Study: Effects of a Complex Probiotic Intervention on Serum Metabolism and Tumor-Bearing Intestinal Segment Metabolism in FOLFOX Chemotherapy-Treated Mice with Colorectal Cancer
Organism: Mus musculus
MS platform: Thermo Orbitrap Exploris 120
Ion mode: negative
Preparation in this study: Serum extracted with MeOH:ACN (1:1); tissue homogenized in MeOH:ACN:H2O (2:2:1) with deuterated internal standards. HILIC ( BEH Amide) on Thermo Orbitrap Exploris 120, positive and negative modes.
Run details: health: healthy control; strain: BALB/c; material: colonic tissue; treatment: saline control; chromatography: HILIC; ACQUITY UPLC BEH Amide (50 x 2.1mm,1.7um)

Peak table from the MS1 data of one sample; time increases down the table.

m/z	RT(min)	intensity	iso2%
535.259	1.20	1.3e5	-
241.011	1.21	1.2e6	31
340.079	1.21	1.1e6	36
85.029	1.21	6.5e5	-
94.980	1.21	5.1e5	-
183.015	1.21	4.8e5	-
225.993	1.21	4.4e5	-
279.011	1.21	4.4e5	-
154.036	1.21	4.2e5	-
945.507	1.21	4.1e5	-
837.504	1.21	3.7e5	-
277.013	1.21	3.3e5	-
286.924	1.21	3.2e5	-
391.206	1.21	3.1e5	-
302.898	1.21	3.0e5	-
198.026	1.21	2.9e5	-
363.208	1.21	2.8e5	-
172.024	1.21	2.7e5	-
329.151	1.21	2.5e5	-
1103.519	1.21	2.5e5	-
215.032	1.21	2.4e5	-
315.208	1.21	2.4e5	-
942.512	1.21	2.3e5	-
126.987	1.21	2.1e5	-
153.981	1.21	1.7e5	-
193.025	1.21	1.6e5	-
252.945	1.21	1.6e5	-
931.757	1.21	1.5e5	-
148.028	1.21	1.5e5	-
1079.016	1.21	1.5e5	-
245.077	1.21	1.5e5	-
194.986	1.21	1.5e5	-
290.918	1.21	1.4e5	-
945.257	1.21	1.4e5	-
238.011	1.21	1.4e5	-
1050.352	1.21	1.4e5	-
351.216	1.21	1.4e5	-
243.027	1.21	1.4e5	-
282.895	1.21	1.3e5	-
223.996	1.22	1.6e6	-
92.025	1.22	1.0e6	-
389.208	1.22	1.0e6	-
172.004	1.22	7.3e5	-
208.001	1.22	5.3e5	-
205.028	1.22	4.0e5	-
210.017	1.22	3.8e5	-
259.022	1.22	3.7e5	-
514.282	1.22	3.7e5	-
229.047	1.22	3.5e5	-
192.989	1.22	3.4e5	-
1052.678	1.22	3.4e5	-
288.921	1.22	3.2e5	-
304.895	1.22	3.2e5	-
155.020	1.22	2.9e5	-
240.019	1.22	2.8e5	-
196.001	1.22	2.7e5	-
527.321	1.22	2.5e5	-
268.919	1.22	2.4e5	-
174.001	1.22	2.3e5	-
250.948	1.22	2.3e5	-
266.043	1.22	2.0e5	-
303.012	1.22	1.9e5	-
803.334	1.22	1.8e5	-
197.021	1.22	1.6e5	-
387.193	1.22	1.6e5	-
943.761	1.22	1.5e5	-
261.019	1.22	1.5e5	-
230.023	1.22	1.4e5	-
981.011	1.22	1.4e5	-
947.252	1.22	1.4e5	-
367.210	1.22	1.3e5	-
150.886	1.22	1.3e5	-
220.970	1.22	1.3e5	-
199.001	1.23	2.9e5	-
202.108	1.23	2.7e5	-
266.922	1.23	2.5e5	-
1017.773	1.23	2.2e5	57
351.142	1.23	1.7e5	-
1011.760	1.23	1.7e5	-
834.010	1.23	1.6e5	-
1013.351	1.23	1.5e5	-
172.995	1.23	1.5e5	-
841.000	1.23	1.4e5	-
248.034	1.23	1.3e5	-
309.085	1.23	1.3e5	-
369.227	1.24	1.5e6	-
353.232	1.24	6.9e5	-
229.011	1.24	6.4e5	-
1053.345	1.24	4.0e5	-
1105.016	1.24	2.6e5	-
1018.010	1.24	2.4e5	-
839.501	1.24	2.3e5	-
340.211	1.24	1.7e5	-
1050.518	1.24	1.5e5	-
371.243	1.24	1.3e5	-
1016.677	1.25	3.0e5	-
333.206	1.25	2.3e5	-
1077.017	1.25	2.1e5	-
1010.762	1.25	1.6e5	-
1080.013	1.25	1.6e5	-
